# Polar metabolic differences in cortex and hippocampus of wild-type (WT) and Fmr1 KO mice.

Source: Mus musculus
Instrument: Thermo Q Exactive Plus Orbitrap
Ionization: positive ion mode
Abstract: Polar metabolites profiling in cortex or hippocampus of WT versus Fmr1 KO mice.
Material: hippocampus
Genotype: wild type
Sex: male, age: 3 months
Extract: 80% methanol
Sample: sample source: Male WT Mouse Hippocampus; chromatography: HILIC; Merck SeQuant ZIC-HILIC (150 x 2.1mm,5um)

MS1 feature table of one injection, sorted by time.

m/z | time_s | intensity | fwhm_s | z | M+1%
102.055 | 868 | 4.1e4 | 42 | - | -
170.117 | 868 | 3.7e4 | 10 | - | -
884.469 | 869 | 1.1e5 | 10 | - | -
112.076 | 869 | 3.6e4 | 9 | - | -
161.980 | 871 | 4.5e4 | 50 | - | -
313.176 | 871 | 4.1e4 | 20 | - | -
215.154 | 872 | 4.7e5 | 7 | - | -
158.083 | 872 | 1.1e5 | 10 | - | -
129.048 | 872 | 7.9e4 | 16 | - | -
243.185 | 872 | 7.5e4 | 32 | - | -
124.076 | 872 | 5.3e4 | 31 | - | -
99.092 | 872 | 5.2e4 | 22 | - | -
138.055 | 872 | 4.9e4 | 28 | - | -
126.055 | 872 | 4.0e4 | 56 | - | -
297.242 | 874 | 4.5e4 | 13 | - | -
933.553 | 875 | 1.6e5 | 9 | - | -
934.106 | 875 | 9.4e4 | 9 | - | -
884.946 | 875 | 9.3e4 | 37 | - | -
202.216 | 875 | 5.1e4 | 28 | - | -
251.200 | 875 | 5.0e4 | 22 | - | -
152.107 | 875 | 3.8e4 | 13 | - | -
126.091 | 875 | 3.6e4 | 56 | - | -
689.046 | 875 | 3.5e4 | 16 | - | -
118.090 | 877 | 4.4e4 | 16 | - | -
201.972 | 878 | 4.9e4 | 47 | - | -
169.134 | 880 | 4.2e4 | 41 | - | -
253.216 | 880 | 4.2e4 | 19 | - | -
840.396 | 881 | 7.1e4 | 15 | - | -
140.011 | 881 | 4.1e4 | 19 | - | -
153.091 | 881 | 3.7e4 | 16 | - | -
97.065 | 882 | 4.8e4 | 83 | - | -
218.211 | 882 | 4.3e4 | 37 | - | -
118.091 | 884 | 4.3e4 | 23 | - | -
212.106 | 884 | 4.3e4 | 29 | - | -
240.142 | 885 | 4.2e4 | 16 | - | -
761.382 | 887 | 6.3e4 | 26 | - | -
187.096 | 887 | 4.4e4 | 61 | - | -
109.076 | 888 | 4.5e4 | 48 | - | -
182.009 | 890 | 4.1e4 | 25 | - | -
840.498 | 891 | 8.4e4 | 16 | - | -
884.470 | 893 | 4.8e4 | 9 | - | -
154.948 | 893 | 4.0e4 | 20 | - | -
101.108 | 893 | 3.2e4 | 12 | - | -
840.700 | 894 | 4.7e4 | 13 | - | -
374.903 | 894 | 4.0e4 | 22 | - | -
203.053 | 896 | 3.8e4 | 13 | - | -
136.076 | 896 | 3.8e4 | 19 | - | -
140.004 | 896 | 3.2e4 | 12 | - | -
86.006 | 897 | 4.4e4 | 51 | - | -
934.109 | 900 | 1.2e5 | 16 | - | -
183.101 | 900 | 3.6e4 | 16 | - | -
137.025 | 900 | 3.6e4 | 20 | - | -
180.138 | 900 | 3.5e4 | 18 | - | -
104.107 | 901 | 3.7e5 | 6 | - | -
884.946 | 901 | 1.1e5 | 10 | - | -
123.117 | 901 | 4.0e4 | 16 | - | -
154.123 | 901 | 3.9e4 | 10 | - | -
107.086 | 903 | 3.9e4 | 23 | - | -
138.055 | 903 | 3.5e4 | 18 | - | -
884.997 | 906 | 6.5e4 | 12 | - | -
251.200 | 906 | 4.7e4 | 25 | - | -
288.955 | 906 | 4.6e4 | 42 | - | -
118.091 | 907 | 4.7e4 | 10 | - | -
212.105 | 907 | 4.4e4 | 13 | - | -
180.102 | 907 | 3.1e4 | 15 | - | -
104.107 | 909 | 5.0e5 | 6 | - | -
934.052 | 909 | 1.2e5 | 18 | - | -
243.185 | 909 | 5.8e4 | 10 | - | -
99.092 | 909 | 5.5e4 | 28 | - | -
172.112 | 909 | 5.2e4 | 50 | - | -
157.134 | 912 | 3.9e4 | 34 | - | -
125.020 | 912 | 3.6e4 | 20 | - | -
139.075 | 913 | 4.4e4 | 47 | - | -
120.024 | 913 | 4.3e4 | 29 | - | -
140.011 | 913 | 3.6e4 | 19 | - | -
884.894 | 915 | 1.2e5 | 31 | - | -
884.840 | 915 | 9.9e4 | 16 | - | -
212.087 | 915 | 4.9e4 | 42 | - | -
164.115 | 915 | 3.2e4 | 6 | - | -
138.091 | 915 | 3.2e4 | 18 | - | -
933.441 | 916 | 6.3e4 | 10 | - | -
180.067 | 916 | 3.8e4 | 25 | - | -
933.718 | 920 | 2.3e5 | 15 | - | -
884.944 | 920 | 9.7e4 | 4 | - | -
133.086 | 920 | 4.3e4 | 9 | - | -
73.085 | 920 | 4.0e4 | 25 | - | -
136.112 | 920 | 3.8e4 | 47 | - | -
166.123 | 920 | 3.6e4 | 7 | - | -
140.107 | 920 | 3.2e4 | 13 | - | -
419.315 | 922 | 6.6e4 | 10 | - | -
338.341 | 922 | 5.9e4 | 13 | - | -
181.031 | 922 | 4.2e4 | 29 | - | -
112.051 | 922 | 3.1e4 | 19 | - | -
933.551 | 923 | 1.8e5 | 16 | - | -
933.496 | 925 | 1.4e5 | 13 | - | -
884.471 | 925 | 7.7e4 | 16 | - | -
159.075 | 925 | 5.3e4 | 19 | - | -
180.138 | 925 | 5.0e4 | 15 | - | -
193.095 | 925 | 4.8e4 | 58 | - | -
271.226 | 925 | 4.4e4 | 50 | - | -
